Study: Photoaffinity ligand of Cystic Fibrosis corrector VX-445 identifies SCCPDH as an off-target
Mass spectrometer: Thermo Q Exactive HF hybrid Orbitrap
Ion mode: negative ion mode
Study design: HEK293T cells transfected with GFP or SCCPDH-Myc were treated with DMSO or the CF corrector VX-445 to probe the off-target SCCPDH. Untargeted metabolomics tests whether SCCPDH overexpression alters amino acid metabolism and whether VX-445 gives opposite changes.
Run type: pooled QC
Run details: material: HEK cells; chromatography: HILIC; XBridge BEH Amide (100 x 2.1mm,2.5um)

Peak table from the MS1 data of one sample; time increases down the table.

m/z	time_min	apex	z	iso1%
361.012	2.60	5.1e4	-	-
255.026	2.60	4.1e4	-	-
401.005	2.61	6.2e4	-	-
332.999	2.61	4.4e4	-	-
288.986	2.61	3.9e4	-	-
421.012	2.61	3.7e4	-	-
384.994	2.61	3.3e4	-	-
445.012	2.61	3.3e4	-	-
80.917	2.61	1.2e5	-	-
222.765	2.61	1.0e5	-	-
206.988	2.61	3.4e4	-	-
579.028	2.61	3.3e4	-	-
175.061	2.62	5.0e4	-	-
380.999	2.62	4.6e4	-	-
467.015	2.62	3.8e4	-	-
379.002	2.62	3.7e4	-	-
435.008	2.62	3.5e4	-	-
440.999	2.62	3.3e4	-	-
475.022	2.62	3.3e4	-	-
437.006	2.62	3.0e4	-	-
887.566	2.63	1.1e5	-	-
391.002	2.63	5.9e4	-	-
289.011	2.63	5.3e4	-	-
483.009	2.63	4.7e4	-	-
497.006	2.63	3.7e4	-	-
154.992	2.63	3.6e4	-	-
268.986	2.63	3.4e4	-	-
517.012	2.63	3.1e4	-	-
393.018	2.63	2.9e4	-	-
381.019	2.63	4.5e4	-	-
386.990	2.63	4.3e4	-	-
145.007	2.63	3.3e4	-	-
403.002	2.63	3.3e4	-	-
463.003	2.63	3.2e4	-	-
461.006	2.63	3.0e4	-	-
368.999	2.63	5.6e4	-	-
189.040	2.63	4.9e4	-	-
353.024	2.63	3.2e4	-	-
497.025	2.64	3.6e4	-	-
445.031	2.64	3.4e4	-	-
250.739	2.64	3.0e4	-	-
226.995	2.64	7.0e4	-	-
186.998	2.64	4.2e4	-	-
315.008	2.64	3.4e4	-	-
316.987	2.64	3.0e4	-	-
411.009	2.65	3.6e4	-	-
501.000	2.65	3.0e4	-	-
888.570	2.65	5.4e4	-	-
220.767	2.65	4.6e4	-	-
537.018	2.65	3.2e4	-	-
513.019	2.66	3.8e4	-	-
499.004	2.66	3.2e4	-	-
503.015	2.66	3.0e4	-	-
85.029	2.67	1.2e5	-	-
111.008	2.67	8.4e4	-	-
331.022	2.67	3.1e4	-	-
78.919	2.67	1.0e5	-	-
495.028	2.67	3.7e4	-	-
294.983	2.67	3.6e4	-	-
859.536	2.67	3.5e4	-	-
281.005	2.67	3.4e4	-	-
224.763	2.68	9.5e4	-	-
427.021	2.68	3.0e4	-	-
300.992	2.68	3.9e4	-	-
111.008	2.68	8.3e4	-	-
88.817	2.68	7.8e4	-	-
563.016	2.68	3.3e4	-	-
862.555	2.69	8.4e4	-	-
449.024	2.69	3.4e4	-	-
365.024	2.69	3.3e4	-	-
232.935	2.69	3.1e4	-	-
511.041	2.69	3.1e4	-	-
889.582	2.70	4.2e4	-	-
271.001	2.70	3.7e4	-	-
89.082	2.70	3.3e4	-	-
861.552	2.71	1.4e5	-	-
89.040	2.71	1.1e5	-	-
233.004	2.71	3.5e4	-	-
409.013	2.71	3.1e4	-	-
272.998	2.71	3.1e4	-	-
91.029	2.71	2.0e5	-	-
828.564	2.71	3.0e4	-	-
114.024	2.72	8.0e4	-	-
285.000	2.72	4.2e4	-	-
415.021	2.72	4.2e4	-	-
360.994	2.72	3.4e4	-	-
206.789	2.73	5.6e4	-	-
385.011	2.73	4.2e4	-	-
356.999	2.73	5.2e4	-	-
547.022	2.73	3.3e4	-	-
439.003	2.73	3.2e4	-	-
88.817	2.73	7.5e4	-	-
89.232	2.73	6.1e4	-	-
451.040	2.73	3.7e4	-	-
501.037	2.73	3.0e4	-	-
180.812	2.74	5.3e4	-	-
180.989	2.74	4.4e4	-	-
374.990	2.74	3.3e4	-	-
565.012	2.74	3.2e4	-	-
501.019	2.74	2.9e4	-	-
344.995	2.74	4.3e4	-	-
377.006	2.74	3.3e4	-	-
238.995	2.74	3.7e4	-	-
230.988	2.74	3.3e4	-	-
479.016	2.74	3.2e4	-	-
176.817	2.75	7.7e4	-	-
178.815	2.75	1.1e5	-	-
447.009	2.75	3.1e4	-	-
208.786	2.76	3.1e4	-	-
459.028	2.76	3.0e4	-	-
204.791	2.77	4.7e4	-	-
387.009	2.77	3.4e4	-	-
465.000	2.77	3.2e4	-	-
551.034	2.77	3.1e4	-	-
835.537	2.77	1.3e5	1	58
242.065	2.77	5.1e4	-	-
274.996	2.78	3.9e4	-	-
863.568	2.78	1.6e5	1	52
382.997	2.78	3.8e4	-	-
452.999	2.79	3.1e4	-	-
296.998	2.79	3.0e4	-	-
188.061	2.80	1.7e5	1	9
228.966	2.80	1.0e5	-	-
267.009	2.81	3.8e4	-	-
324.993	2.81	3.6e4	-	-
369.036	2.81	3.1e4	-	-
435.026	2.81	3.3e4	-	-
224.999	2.81	3.1e4	-	-
336.993	2.82	5.0e4	-	-
321.018	2.82	3.8e4	-	-
132.867	2.82	1.3e5	-	-
140.986	2.83	4.8e4	-	-
190.061	2.84	5.0e4	-	-
89.040	2.84	6.1e4	-	-
282.954	2.84	4.3e4	-	-
240.991	2.85	3.0e4	-	-
106.041	2.86	2.1e5	-	-
187.941	2.87	5.3e4	-	-
337.009	2.87	7.2e4	-	-
164.836	2.88	5.7e4	-	-
189.858	2.88	4.2e4	-	-
313.052	2.88	4.1e4	-	-
187.861	2.88	5.8e4	-	-
162.838	2.89	1.7e5	-	-
106.040	2.89	6.8e4	-	-
160.841	2.89	1.8e5	-	-
178.920	2.90	6.9e4	-	-
132.867	2.91	1.6e5	-	-
224.079	2.93	3.5e4	-	-
180.917	2.93	3.0e4	-	-
155.046	2.95	5.4e4	-	-
301.048	2.96	3.2e4	-	-
189.034	2.96	1.9e5	-	-
106.041	2.97	2.0e5	-	-
162.022	2.97	7.9e4	1	12
265.083	2.99	1.0e5	-	-
135.031	3.01	8.5e4	-	-
160.061	3.03	1.6e5	1	9
106.041	3.03	8.9e4	-	-
174.001	3.03	4.9e4	-	-
132.867	3.04	1.7e5	-	-
106.041	3.07	2.1e5	-	-
192.033	3.09	3.5e4	-	-
146.982	3.11	4.1e4	-	-
279.039	3.12	1.5e5	-	-
306.058	3.12	8.1e4	1	14
334.098	3.12	3.9e4	-	-
89.027	3.13	1.1e5	-	-
281.036	3.13	5.4e4	-	-
162.042	3.14	5.4e4	-	-
289.068	3.14	5.3e4	-	-
357.125	3.15	4.6e4	-	-
243.062	3.17	1.8e5	-	-
106.041	3.19	9.3e4	-	-
87.009	3.20	1.3e5	-	-
106.041	3.21	7.7e4	-	-
357.055	3.23	4.7e4	-	-
106.041	3.23	5.4e4	-	-
304.063	3.25	5.4e4	-	-
313.099	3.26	4.6e4	-	-
302.066	3.26	1.6e5	-	-
175.024	3.27	4.4e4	-	-
106.040	3.27	1.3e5	-	-
199.022	3.28	1.6e5	-	-
89.026	3.28	8.4e4	-	-
380.083	3.29	2.9e4	-	-
331.079	3.29	9.1e4	1	17
354.106	3.30	1.5e5	-	-
106.041	3.32	1.5e5	-	-
88.012	3.33	4.6e4	-	-
329.085	3.33	5.4e4	-	-
201.088	3.33	4.5e4	-	-
154.996	3.33	4.1e4	-	-
230.960	3.33	3.8e4	-	-
197.007	3.35	9.7e4	-	-
106.041	3.35	8.2e4	-	-
200.986	3.37	3.7e4	-	-
171.986	3.39	3.1e4	-	-
171.946	3.40	4.9e4	-	-
106.040	3.41	6.8e4	-	-
89.026	3.41	6.4e4	-	-
151.025	3.41	1.7e5	-	-
106.041	3.42	6.3e4	-	-
106.040	3.46	5.6e4	-	-
106.041	3.48	9.5e4	-	-
106.041	3.53	8.1e4	-	-
170.978	3.54	3.8e4	-	-
157.036	3.55	2.2e5	-	-
146.982	3.60	3.5e4	-	-
106.041	3.64	6.9e4	-	-
173.045	3.66	8.6e4	-	-
106.041	3.69	7.4e4	-	-
106.040	3.70	5.9e4	-	-
307.112	3.73	5.0e4	1	20
106.041	3.74	7.1e4	-	-
116.035	3.81	4.1e4	-	-
225.000	3.82	3.9e4	-	-
157.011	3.83	1.8e5	-	-
75.009	3.83	7.8e4	-	-
245.114	3.83	3.2e4	-	-
174.001	3.84	1.2e5	-	-
194.103	3.86	1.6e5	-	-
347.121	3.86	3.3e4	-	-
190.928	3.87	1.3e5	-	-
94.981	3.87	1.0e5	-	-
180.973	3.88	3.0e4	-	-
106.041	3.89	9.4e4	-	-
186.998	3.89	3.8e4	-	-
301.012	3.90	4.2e4	-	-
320.998	3.90	4.1e4	-	-
152.996	3.90	5.3e4	-	-
146.923	3.90	4.7e4	-	-
116.995	3.91	3.4e4	-	-
146.938	3.92	8.1e4	-	-
215.023	3.92	1.6e5	-	-
175.024	3.92	3.8e4	-	-
257.006	3.92	3.4e4	-	-
159.007	3.93	3.4e4	-	-
139.984	3.94	1.6e5	1	15
259.001	3.95	1.0e5	-	-
144.991	3.95	9.9e4	-	-
94.995	3.95	9.8e4	-	-
241.010	3.95	8.2e4	-	-
144.041	3.95	6.7e4	-	-
219.068	3.95	6.5e4	-	-
209.004	3.95	6.5e4	-	-
176.997	3.95	6.3e4	-	-
107.025	3.95	5.2e4	-	-
145.050	3.95	5.2e4	-	-
127.001	3.95	5.1e4	-	-
286.997	3.95	3.9e4	-	-
255.026	3.95	3.8e4	-	-
144.030	3.95	3.3e4	-	-
191.013	3.95	3.3e4	-	-
98.907	3.95	3.0e4	-	-
136.862	3.96	9.5e4	-	-
208.073	3.96	7.4e4	-	-
170.987	3.96	6.7e4	-	-
387.027	3.96	5.4e4	-	-
134.047	3.97	1.6e5	-	-
247.000	3.97	3.2e4	-	-
269.006	3.97	3.0e4	-	-
73.030	3.98	4.5e4	-	-
162.982	3.98	4.2e4	-	-
213.148	3.98	2.0e5	1	13
262.130	3.98	5.8e4	-	-
188.092	3.98	5.0e4	-	-
369.036	3.98	3.3e4	-	-
305.023	3.99	4.8e4	-	-
187.047	4.00	3.3e4	-	-
323.014	4.00	8.2e4	-	-
258.060	4.00	3.5e4	-	-
197.003	4.00	3.0e4	-	-
134.047	4.01	1.5e5	-	-
167.056	4.01	1.2e5	-	-
106.041	4.01	8.4e4	-	-
144.102	4.01	6.3e4	-	-
146.987	4.01	5.2e4	-	-
223.020	4.01	4.0e4	-	-
92.996	4.02	1.4e5	-	-
214.033	4.02	5.1e4	-	-
337.029	4.02	4.7e4	-	-
128.996	4.02	3.6e4	-	-
102.056	4.02	3.0e4	-	-
267.009	4.03	3.1e4	-	-
164.996	4.03	3.0e4	-	-
192.928	4.04	5.0e4	-	-
447.028	4.04	3.3e4	-	-
235.926	4.05	6.9e4	-	-
160.841	4.06	6.1e4	-	-
162.839	4.06	5.8e4	-	-
188.998	4.06	4.2e4	-	-
146.965	4.09	5.6e4	-	-
475.023	4.10	3.0e4	-	-
165.076	4.11	4.4e4	-	-
211.082	4.11	3.0e4	-	-
106.041	4.13	6.9e4	-	-
418.996	4.13	4.0e4	-	-
633.101	4.14	5.3e4	-	-
407.037	4.14	6.2e4	-	-
361.094	4.14	5.6e4	-	-
385.055	4.15	4.6e4	-	-
189.040	4.16	8.0e4	-	-
106.041	4.16	8.6e4	-	-
383.075	4.16	3.8e4	-	-
340.052	4.17	3.1e4	-	-
334.058	4.18	1.2e5	-	-
339.049	4.19	2.2e5	-	-
815.202	4.19	3.9e4	-	-
837.184	4.19	4.1e4	1	31
565.113	4.20	1.7e5	1	25
416.991	4.20	3.3e4	-	-
160.061	4.22	2.0e5	-	-
432.131	4.22	4.3e4	1	30
106.041	4.22	8.9e4	-	-
187.861	4.24	5.7e4	-	-
433.900	4.24	4.1e4	-	-
431.903	4.24	3.7e4	-	-
623.073	4.24	3.5e4	1	36
331.018	4.24	3.0e4	-	-
315.833	4.24	7.4e4	-	-
317.830	4.24	5.2e4	-	-
284.927	4.24	3.2e4	-	-
329.020	4.24	1.1e5	-	-
94.925	4.24	6.6e4	-	-
106.040	4.25	6.8e4	-	-
601.091	4.25	6.0e4	-	-
179.840	4.27	2.1e5	-	-
94.925	4.27	2.0e5	-	-
215.886	4.27	6.6e4	-	-
181.837	4.28	1.9e5	-	-
209.833	4.28	1.8e5	-	-
213.889	4.28	9.1e4	-	-
163.846	4.28	7.3e4	-	-
183.834	4.28	6.7e4	-	-
215.868	4.28	6.3e4	-	-
161.849	4.28	6.3e4	-	-
168.077	4.28	4.9e4	-	-
217.865	4.28	4.9e4	-	-
129.866	4.28	4.0e4	-	-
203.844	4.28	3.6e4	-	-
199.035	4.29	3.8e4	-	-
401.068	4.29	3.0e4	-	-
267.074	4.30	2.0e5	1	15
303.050	4.30	7.9e4	-	-
280.070	4.30	3.3e4	-	-
149.045	4.30	3.3e4	-	-
197.038	4.30	3.2e4	-	-
197.797	4.31	1.3e5	-	-
195.800	4.31	8.5e4	-	-
197.859	4.31	4.1e4	-	-
152.883	4.31	3.6e4	-	-
305.047	4.31	3.5e4	-	-
139.019	4.31	1.9e5	-	-
306.042	4.31	1.0e5	-	-
96.922	4.31	6.1e4	-	-
197.793	4.31	5.2e4	-	-
297.065	4.31	4.2e4	-	-
445.012	4.31	3.9e4	-	-
150.886	4.31	3.6e4	-	-
360.931	4.31	3.2e4	-	-
201.040	4.32	3.8e4	-	-
102.019	4.32	3.0e4	-	-
137.873	4.32	7.2e4	-	-
431.016	4.32	3.2e4	-	-
195.861	4.32	3.1e4	-	-
197.818	4.33	1.3e5	-	-
195.821	4.33	9.8e4	-	-
387.079	4.33	6.2e4	-	-
197.860	4.33	3.3e4	-	-
445.032	4.33	3.2e4	-	-
134.864	4.34	2.1e5	-	-
229.134	4.34	7.8e4	-	-
169.833	4.34	6.4e4	-	-
381.019	4.34	4.4e4	-	-
170.829	4.34	4.1e4	-	-
130.889	4.34	4.0e4	-	-
439.002	4.34	3.3e4	-	-
188.981	4.34	3.2e4	-	-
168.835	4.35	5.1e4	-	-
128.035	4.35	3.4e4	-	-
128.996	4.35	3.2e4	-	-
302.991	4.35	3.1e4	-	-
136.891	4.36	2.0e5	-	-
351.102	4.36	1.2e5	-	-
226.049	4.36	5.3e4	-	-
413.025	4.36	4.2e4	-	-
212.927	4.36	3.9e4	-	-
144.923	4.36	3.6e4	-	-
102.056	4.37	7.1e4	-	-
297.823	4.37	5.3e4	-	-
285.000	4.37	4.8e4	-	-
252.994	4.37	4.5e4	-	-
232.925	4.37	3.4e4	-	-
491.017	4.37	3.2e4	-	-
210.931	4.38	1.4e5	-	-
335.797	4.38	7.6e4	-	-
187.072	4.38	7.4e4	-	-
223.839	4.38	5.7e4	-	-
223.900	4.38	4.9e4	-	-
